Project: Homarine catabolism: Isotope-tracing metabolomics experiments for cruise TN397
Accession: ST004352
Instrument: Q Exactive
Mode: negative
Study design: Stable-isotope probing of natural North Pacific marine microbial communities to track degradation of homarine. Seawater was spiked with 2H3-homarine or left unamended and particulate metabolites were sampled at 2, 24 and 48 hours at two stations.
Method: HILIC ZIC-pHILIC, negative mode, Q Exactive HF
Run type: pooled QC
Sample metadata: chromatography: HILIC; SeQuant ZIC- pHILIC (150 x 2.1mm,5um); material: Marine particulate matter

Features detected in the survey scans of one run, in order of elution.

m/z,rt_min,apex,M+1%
84.9500,0.08,4.7e5,-
150.0664,0.09,6.4e5,-
123.0190,0.09,6.2e5,-
152.0457,0.09,5.9e5,-
164.0458,0.09,5.7e5,-
118.0400,0.09,5.6e5,-
140.0457,0.09,5.3e5,-
175.0619,0.09,5.3e5,-
100.0029,0.09,5.3e5,-
84.0079,0.09,5.1e5,-
112.9982,0.09,5.0e5,-
134.8937,0.09,5.0e5,-
138.0300,0.09,4.8e5,-
110.0237,0.09,4.7e5,-
127.0503,0.09,4.5e5,-
100.0393,0.09,4.5e5,-
150.0300,0.09,4.4e5,-
88.0029,0.09,4.3e5,-
120.0193,0.09,4.2e5,-
139.0504,0.09,4.0e5,-
149.0460,0.09,4.0e5,-
128.0343,0.09,4.0e5,-
116.0244,0.09,3.9e5,-
146.0351,0.09,3.9e5,-
84.0192,0.09,3.9e5,-
166.0614,0.09,3.9e5,-
94.0036,0.09,3.8e5,-
87.0189,0.09,3.8e5,-
101.0233,0.09,3.7e5,-
161.0461,0.09,3.6e5,-
129.0296,0.09,3.5e5,-
126.0299,0.09,3.4e5,-
112.0393,0.09,3.3e5,-
160.0509,0.09,3.1e5,-
101.0345,0.09,3.0e5,-
89.0133,0.09,3.0e5,-
141.0296,0.09,2.9e5,-
178.0616,0.09,2.9e5,-
135.0191,0.09,2.8e5,-
151.0505,0.09,2.8e5,-
115.0138,0.09,2.8e5,-
112.0029,0.09,2.8e5,-
133.0398,0.09,2.8e5,-
98.9548,0.09,2.8e5,-
189.0777,0.09,2.7e5,-
179.0568,0.09,2.7e5,-
173.0462,0.09,2.6e5,-
135.0302,0.09,2.6e5,-
135.0554,0.09,2.6e5,-
127.0139,0.09,2.5e5,-
176.0459,0.09,2.5e5,-
191.0570,0.09,2.5e5,-
193.0726,0.09,2.4e5,-
187.0620,0.09,2.3e5,-
102.0185,0.09,2.3e5,-
154.0613,0.09,2.2e5,-
205.0729,0.09,2.0e5,-
137.0459,0.09,1.9e5,-
117.0181,0.09,1.9e5,-
89.0233,0.09,1.8e5,-
125.0234,0.09,1.8e5,-
162.0302,0.09,1.7e5,-
79.0290,0.09,1.7e5,-
147.0303,0.09,1.6e5,-
151.0617,0.09,1.6e5,-
96.0192,0.09,1.5e5,-
203.0570,0.09,1.5e5,-
165.0410,0.09,1.4e5,-
129.0547,0.09,1.2e5,-
88.9869,0.09,1.2e5,-
188.0573,0.09,1.2e5,-
115.0502,0.09,1.2e5,-
112.0505,0.09,1.2e5,-
136.8908,0.09,1.1e5,-
176.0571,0.09,1.1e5,-
158.0352,0.09,1.0e5,-
108.0444,0.09,9.9e4,-
100.9982,0.09,9.4e4,-
100.9845,0.09,8.7e4,-
128.0092,0.09,8.3e4,-
118.0036,0.09,7.9e4,-
61.0006,0.11,4.3e5,-
104.0243,0.11,2.6e5,-
112.0142,0.11,1.2e5,-
139.0615,0.11,9.2e4,-
103.0138,0.11,7.7e4,-
199.0620,0.11,6.8e4,-
147.0555,0.11,6.7e4,-
246.0573,0.16,8.5e4,-
224.0941,0.17,6.0e4,-
133.0510,0.19,5.2e5,10
210.0782,0.19,1.1e5,-
97.9720,0.19,6.1e4,-
227.1050,0.19,5.1e4,-
61.0269,0.24,9.7e4,-
131.0434,0.25,6.3e4,-
124.0870,0.27,1.1e5,-
68.0242,0.28,8.1e4,-
227.2016,0.28,4.8e4,-
132.0193,0.30,5.6e4,-
